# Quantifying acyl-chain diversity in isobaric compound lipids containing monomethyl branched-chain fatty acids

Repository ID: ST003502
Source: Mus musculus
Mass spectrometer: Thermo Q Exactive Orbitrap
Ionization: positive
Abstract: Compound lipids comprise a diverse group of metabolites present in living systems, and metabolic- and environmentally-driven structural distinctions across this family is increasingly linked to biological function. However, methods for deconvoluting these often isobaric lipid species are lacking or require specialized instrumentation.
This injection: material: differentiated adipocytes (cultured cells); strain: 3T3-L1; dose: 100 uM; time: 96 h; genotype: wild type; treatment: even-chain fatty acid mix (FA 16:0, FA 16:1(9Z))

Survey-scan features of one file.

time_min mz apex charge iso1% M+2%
1.32 864.800 3.0e6 1 52 24
1.32 810.754 2.7e6 1 45 14
1.32 832.739 2.2e6 1 58 -
1.32 796.738 2.2e6 1 50 13
1.32 758.570 1.5e6 1 48 -
1.32 860.770 1.4e6 1 63 -
1.32 904.832 1.4e6 1 58 -
1.32 746.569 1.4e6 1 48 -
1.32 890.817 1.3e6 1 55 -
1.32 565.566 1.3e6 1 38 -
1.32 790.693 1.2e6 1 52 -
1.32 902.817 1.1e6 1 61 -
1.32 780.708 1.1e6 1 53 -
1.32 788.616 1.1e6 1 43 -
1.32 766.691 1.0e6 1 44 -
1.32 537.536 9.5e5 1 37 -
1.32 549.488 9.3e5 1 39 -
1.32 786.601 8.2e5 1 56 -
1.32 892.832 7.7e5 1 53 29
1.32 888.801 7.6e5 1 62 -
1.32 764.676 7.5e5 1 60 -
1.32 804.709 7.5e5 1 54 -
1.32 778.692 7.5e5 1 50 -
1.32 730.538 7.1e5 - - -
1.32 825.695 6.6e5 - - -
1.32 654.567 6.5e5 1 42 -
1.32 774.601 6.4e5 - - -
1.32 844.739 6.3e5 1 56 -
1.32 682.598 6.1e5 1 45 27
1.32 827.709 5.9e5 - - -
1.32 551.503 5.7e5 1 43 -
1.32 718.538 5.5e5 1 42 -
1.32 547.472 5.3e5 1 45 -
1.32 782.722 5.2e5 1 45 -
1.32 577.519 5.2e5 1 40 -
1.32 872.769 5.0e5 1 61 -
1.32 593.598 4.7e5 1 39 -
1.32 680.582 4.7e5 - - -
1.32 853.726 4.6e5 1 61 -
1.32 703.575 4.5e5 - - -
1.32 782.569 4.4e5 - - -
1.32 855.740 4.0e5 1 59 26
1.39 824.768 3.2e6 1 45 12
1.39 876.801 2.7e6 1 59 -
1.39 836.769 2.4e6 1 56 -
1.39 818.723 2.3e6 1 55 -
1.39 846.754 2.2e6 1 60 -
1.39 834.754 2.0e6 1 57 -
1.39 878.815 1.8e6 1 52 22
1.39 862.785 1.6e6 1 56 -
1.39 808.738 1.6e6 1 53 -
1.39 794.723 1.5e6 1 51 -
1.39 864.800 1.3e6 1 53 -
1.39 806.723 1.3e6 1 51 -
1.39 792.707 1.3e6 1 52 -
1.39 874.785 1.2e6 1 63 -
1.39 810.753 9.2e5 1 51 13
1.39 796.738 7.5e5 1 54 14
1.39 904.832 7.4e5 1 64 -
1.39 832.739 7.3e5 1 62 -
1.39 890.817 6.1e5 1 64 -
1.39 860.770 5.6e5 1 71 -
1.39 902.817 5.0e5 1 66 -
1.39 780.707 3.8e5 1 53 -
1.43 732.554 7.1e5 1 44 21
1.43 760.585 7.0e5 1 45 11
1.49 846.755 3.8e6 1 59 -
1.49 836.769 3.8e6 1 52 -
1.49 876.800 3.6e6 1 58 -
1.49 834.754 3.1e6 1 56 -
1.49 794.723 2.8e6 1 51 -
1.49 808.739 2.7e6 1 51 -
1.49 806.724 2.7e6 1 53 -
1.49 792.708 2.6e6 1 52 -
1.49 862.785 2.2e6 1 58 -
1.49 878.815 2.1e6 1 54 19
1.49 874.785 1.8e6 1 63 -
1.49 864.800 1.6e6 1 57 26
1.49 810.754 1.4e6 1 49 15
1.49 832.739 1.4e6 1 65 -
1.49 796.737 1.3e6 1 45 13
1.49 760.585 1.0e6 1 47 14
1.49 732.554 9.9e5 1 46 22
1.49 860.770 9.7e5 1 57 -
1.49 904.832 7.9e5 1 60 -
1.49 890.817 7.3e5 1 61 -
1.49 780.708 7.0e5 1 49 -
1.49 902.817 6.3e5 1 67 -
1.49 790.693 6.3e5 1 53 -
1.49 766.691 6.3e5 1 47 -
1.49 549.488 5.6e5 1 36 -
1.49 520.508 5.5e5 1 39 -
1.49 892.831 4.7e5 1 51 28
1.49 804.708 4.5e5 1 51 -
1.49 888.802 4.5e5 1 66 -
1.49 746.569 4.4e5 1 43 -
1.49 565.566 4.2e5 1 44 -
1.49 764.676 4.1e5 1 46 -
1.49 758.569 4.1e5 1 56 -
1.49 778.692 4.1e5 1 54 -
1.49 844.739 3.9e5 1 66 -
1.52 822.754 3.9e6 1 49 -
1.52 820.739 3.8e6 1 52 -
1.52 850.785 3.4e6 1 53 27
1.52 848.770 3.3e6 1 54 -
1.52 824.768 1.8e6 1 47 12
1.52 818.724 1.8e6 1 58 -
1.52 876.801 1.6e6 1 59 -
1.52 846.755 1.6e6 1 61 -
1.52 836.770 1.5e6 1 53 -
1.52 834.755 1.3e6 1 53 -
1.52 808.739 1.1e6 1 51 -
1.52 794.723 1.1e6 1 51 -
1.52 806.724 1.1e6 1 53 -
1.52 792.708 1.0e6 1 53 -
1.52 862.786 9.7e5 1 56 -
1.52 874.786 7.8e5 1 63 -
1.52 864.801 7.6e5 1 53 -
1.52 810.754 5.8e5 1 43 -
1.52 832.739 5.6e5 1 66 -
1.52 796.738 5.0e5 1 46 -
1.52 860.770 3.9e5 1 60 -
1.55 732.554 2.5e6 1 45 -
1.55 758.570 1.0e6 1 45 -
1.55 730.539 6.6e5 1 44 -
1.58 850.785 3.2e6 1 54 -
1.58 822.754 2.7e6 1 54 -
1.58 848.770 2.7e6 1 59 -
1.58 820.739 2.3e6 1 55 -
1.58 876.801 1.6e6 1 59 -
1.58 824.769 1.5e6 1 48 13
1.58 836.770 1.3e6 1 58 -
1.58 878.816 1.3e6 1 59 24
1.58 846.755 1.2e6 1 61 -
1.58 834.755 1.0e6 1 57 -
1.58 818.724 1.0e6 1 51 -
1.58 864.801 9.0e5 1 58 -
1.58 862.786 8.9e5 1 66 -
1.58 808.739 7.1e5 1 56 -
1.58 874.786 6.9e5 1 68 -
1.58 794.723 6.5e5 1 50 -
1.58 806.724 6.1e5 1 51 -
1.58 792.708 5.5e5 1 54 -
1.58 904.832 5.4e5 1 58 -
1.58 810.754 4.5e5 1 50 -
1.58 890.818 4.3e5 1 60 -
1.59 758.569 2.9e6 1 48 -
1.59 746.569 2.4e6 1 44 12
1.59 730.538 1.7e6 1 45 -
1.59 786.600 1.2e6 1 44 -
1.59 782.568 1.1e6 1 46 -
1.59 788.616 9.4e5 1 44 10
1.59 703.575 9.0e5 1 48 -
1.59 718.538 8.7e5 1 44 -
1.59 774.600 7.6e5 1 42 10
1.59 744.554 5.9e5 1 43 -
1.59 772.585 5.8e5 1 42 -
1.59 784.584 5.5e5 1 48 -
1.59 754.536 5.1e5 1 35 -
1.59 720.553 5.0e5 1 38 -
1.59 810.600 4.9e5 1 52 -
1.59 780.553 4.9e5 1 43 -
1.59 808.584 4.1e5 1 55 -
1.62 818.724 8.0e5 - - -
1.62 792.708 4.7e5 1 54 -
1.62 806.724 4.5e5 - - -
1.64 850.785 1.6e6 1 54 -
1.64 820.739 1.5e6 1 54 -
1.64 848.770 1.5e6 1 57 -
1.64 822.754 1.4e6 1 51 -
1.64 876.801 8.8e5 - - -
1.64 824.769 7.7e5 1 47 13
1.64 878.816 7.2e5 - - -
1.64 846.755 7.1e5 1 60 -
1.64 836.770 6.8e5 1 54 -
1.64 834.755 5.6e5 1 56 -
1.64 864.801 5.1e5 1 62 -
1.64 862.786 4.9e5 1 57 -
1.64 819.727 4.5e5 - - -
1.64 794.723 4.1e5 1 53 -
1.64 808.739 4.0e5 1 52 -
1.64 874.786 3.8e5 1 64 -
1.65 732.554 2.1e6 1 45 19
1.65 760.585 1.6e6 - - -
1.65 758.569 8.4e5 1 46 -
1.65 746.569 7.0e5 - - -
1.65 730.538 4.8e5 1 47 -
1.67 877.805 5.1e5 - - -
1.67 761.588 7.8e5 - - -
1.75 761.589 1.6e6 1 26 -
1.75 786.601 7.0e5 1 48 -
1.75 788.616 6.8e5 1 46 -
1.75 774.601 4.7e5 1 48 -
1.76 760.585 3.6e6 - - -
1.76 758.570 1.9e6 1 45 -
1.76 746.570 1.5e6 1 43 -
1.76 730.540 1.1e6 1 44 -
1.76 782.569 6.4e5 1 47 -
1.76 718.540 6.0e5 1 39 -
1.76 703.576 5.3e5 1 38 -
